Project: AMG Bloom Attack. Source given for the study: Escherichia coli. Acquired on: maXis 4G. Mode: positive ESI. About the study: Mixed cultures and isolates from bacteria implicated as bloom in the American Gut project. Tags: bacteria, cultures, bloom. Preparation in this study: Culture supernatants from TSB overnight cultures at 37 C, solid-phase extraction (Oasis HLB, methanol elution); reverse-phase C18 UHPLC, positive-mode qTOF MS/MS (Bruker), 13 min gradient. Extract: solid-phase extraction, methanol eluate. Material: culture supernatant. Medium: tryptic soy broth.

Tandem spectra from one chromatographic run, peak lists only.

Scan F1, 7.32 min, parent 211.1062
211.106;100.0
86.079;15.8
114.069;7.3
150.038;5.7
181.103;5.4
142.047;4.6
183.120;4.6
94.051;4.1
170.125;3.9
154.049;3.6
98.042;2.9
170.162;2.4

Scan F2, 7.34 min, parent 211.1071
211.107;100.0
86.079;21.6
155.124;17.8
98.043;15.5
168.051;12.9
154.046;11.1
92.031;9.1
123.988;7.9
169.949;7.6
119.038;7.3
114.071;7.0
139.931;6.7
138.098;5.6
140.114;5.0
151.037;5.0
156.021;4.7
193.091;4.7

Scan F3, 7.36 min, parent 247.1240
124.065;100.0
135.946;23.9
199.968;11.6
191.928;11.3
97.047;8.9
121.064;8.0
240.829;7.3
148.059;6.7
107.929;6.4
194.832;6.1
206.957;5.5
229.191;5.5
200.952;5.2
219.107;4.3
190.957;4.0
247.122;4.0

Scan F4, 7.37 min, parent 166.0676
166.067;100.0
124.063;65.8
125.069;8.7
122.059;6.8
123.072;6.6
138.070;5.4
103.039;5.2
125.050;5.2
149.051;4.8
109.021;4.4
136.024;4.2
148.180;3.8
148.060;3.2
107.036;3.0
149.071;3.0

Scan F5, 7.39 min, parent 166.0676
124.063;100.0
166.069;90.5
125.066;15.7
84.029;10.6
83.046;5.6
139.052;5.6
126.056;5.4
123.071;5.0
148.076;5.0
120.062;3.2
147.059;3.2
107.951;3.0

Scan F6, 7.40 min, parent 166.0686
124.065;100.0
166.067;92.3
124.043;12.8
125.061;12.8
150.042;11.4
84.032;8.4
148.071;7.7
146.130;6.0
139.098;5.6
131.029;5.3
81.022;5.1
126.045;5.1
84.945;4.0
123.018;3.7

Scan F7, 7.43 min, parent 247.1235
124.065;100.0
175.042;15.5
120.057;15.1
204.085;13.4
127.020;11.3
136.062;11.3
149.044;11.3
206.100;11.3
83.042;10.5
189.077;10.5
165.075;10.0
230.098;10.0
92.958;9.6
206.120;9.6
228.047;9.6
125.069;9.2
163.947;8.8
204.937;8.8

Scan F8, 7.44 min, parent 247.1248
124.065;100.0
107.944;14.5
161.056;14.2
181.945;13.2
222.828;11.6
175.113;10.6
191.045;8.9
148.060;8.6
163.937;8.3
206.092;8.3
124.018;7.9
149.066;7.9
189.078;7.9
243.852;7.6
192.055;7.3
247.126;6.6
125.058;5.9
160.069;4.9

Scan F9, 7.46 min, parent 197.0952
197.096;100.0
154.051;15.8
142.944;13.3
100.057;10.6
150.929;8.8
139.061;7.6
98.043;7.0
152.083;6.7
112.097;6.4
118.919;6.4
180.063;6.1
151.097;5.8
138.033;5.5
153.068;4.2
174.917;3.3

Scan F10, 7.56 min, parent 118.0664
118.067;100.0
94.926;11.4
93.995;10.3
76.921;7.0
115.944;6.5

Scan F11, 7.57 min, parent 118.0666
118.068;100.0
76.916;11.7
94.930;10.5
112.938;9.0

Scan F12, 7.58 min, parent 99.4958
96.993;100.0
87.990;45.6
97.985;15.3
92.932;9.7
82.050;8.1
88.040;5.2

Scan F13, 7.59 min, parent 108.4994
96.993;100.0
105.993;44.7

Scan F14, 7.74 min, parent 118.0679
118.067;100.0
76.922;14.6
112.939;13.2
104.921;7.3
94.931;7.0
114.963;4.4

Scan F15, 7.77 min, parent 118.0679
118.068;100.0
94.931;8.8
115.943;5.6
112.933;4.2

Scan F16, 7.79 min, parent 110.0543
105.998;100.0
110.055;99.0
87.991;68.6
96.993;64.3
97.989;25.2
99.998;16.7
88.047;14.8
102.942;14.8

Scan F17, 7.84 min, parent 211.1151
211.113;100.0
150.039;15.6
129.053;7.9
127.066;6.6
169.061;6.6
168.107;6.3
138.111;4.9
86.083;4.4
182.809;4.4
153.130;3.6

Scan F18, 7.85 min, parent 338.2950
338.295;100.0
95.069;19.5
83.072;18.5
81.053;18.2
321.282;16.9
128.088;16.4
184.143;15.9
212.180;13.3
97.087;12.2
269.185;12.2
181.128;12.0
226.184;11.7
139.090;10.4
125.117;9.6
298.026;9.4
114.073;9.1
111.100;8.9
123.100;8.9

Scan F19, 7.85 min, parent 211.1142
211.115;100.0
98.045;10.5
151.076;7.7
86.084;6.7
168.154;4.9
136.061;4.7
125.066;4.5
170.169;4.3
183.125;4.3
83.074;4.1
150.044;3.6
165.059;3.6
185.136;3.4

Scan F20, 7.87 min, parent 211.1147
211.114;100.0
168.061;14.3
183.120;10.3
86.085;8.5
139.105;7.6
185.135;7.4
96.063;5.8
154.054;5.8
174.044;5.8
195.092;5.8
140.066;5.6
140.129;5.6
151.099;5.6
159.023;5.4
98.986;4.7
172.008;4.7
84.059;4.2
169.144;4.0

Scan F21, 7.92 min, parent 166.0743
166.077;100.0
124.070;96.0
120.065;8.0
125.073;7.0
149.060;6.3
137.051;5.2
101.055;5.0
125.050;4.3
126.061;4.0
110.067;3.8
79.043;3.7
84.036;3.7
148.074;3.7
123.060;3.5
150.073;3.3
146.939;3.1
162.942;3.1
150.025;2.4

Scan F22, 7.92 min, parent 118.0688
118.069;100.0
112.937;16.2
76.922;14.2
104.921;7.3

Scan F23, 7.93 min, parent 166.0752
166.074;100.0
124.070;93.3
125.071;10.3
83.046;10.1
148.065;9.4
107.043;7.8
150.047;6.9
84.037;5.3
82.014;5.1
127.030;5.1
115.948;4.6
125.038;4.6
121.058;4.4
125.050;4.2
120.069;3.5
137.089;3.5
111.017;3.4
142.955;3.0

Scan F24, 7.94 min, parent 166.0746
166.075;100.0
124.069;62.4
139.105;9.1
83.049;7.3
148.070;6.7
109.065;5.2
115.944;5.2
150.048;4.2
107.998;4.0
106.055;3.9
84.032;3.3
125.052;3.1
117.040;2.8
124.018;2.5
125.969;2.5

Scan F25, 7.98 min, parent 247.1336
124.069;100.0
227.075;16.8
165.096;14.6
165.079;10.6
107.948;10.2
125.073;10.2
124.032;8.8
206.112;8.0
188.094;6.6
189.060;6.6
149.084;6.2
163.949;5.5

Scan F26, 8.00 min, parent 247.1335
124.070;100.0
125.072;21.2
107.951;15.1
164.056;12.3
83.049;8.9
149.072;8.2
148.070;7.9
190.089;7.5
217.862;7.2
86.041;6.8
151.975;6.8
175.040;6.5
206.108;6.5
206.931;6.5
205.092;6.2
188.113;5.8
205.920;5.5
166.085;5.1

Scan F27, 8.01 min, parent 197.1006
138.115;100.0
154.130;84.9
98.053;75.8
135.073;72.7
152.084;66.7
126.059;63.7
139.126;57.6
195.089;57.6
155.079;51.5

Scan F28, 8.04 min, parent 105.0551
105.055;100.0
79.043;12.3
78.022;5.3

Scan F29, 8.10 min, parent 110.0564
110.057;100.0
96.997;44.9
106.002;21.9
87.993;20.0
106.996;12.9
92.035;5.9
95.004;5.9
105.077;5.9

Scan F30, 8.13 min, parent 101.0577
101.058;100.0
100.498;16.2
101.099;12.7
100.064;9.2
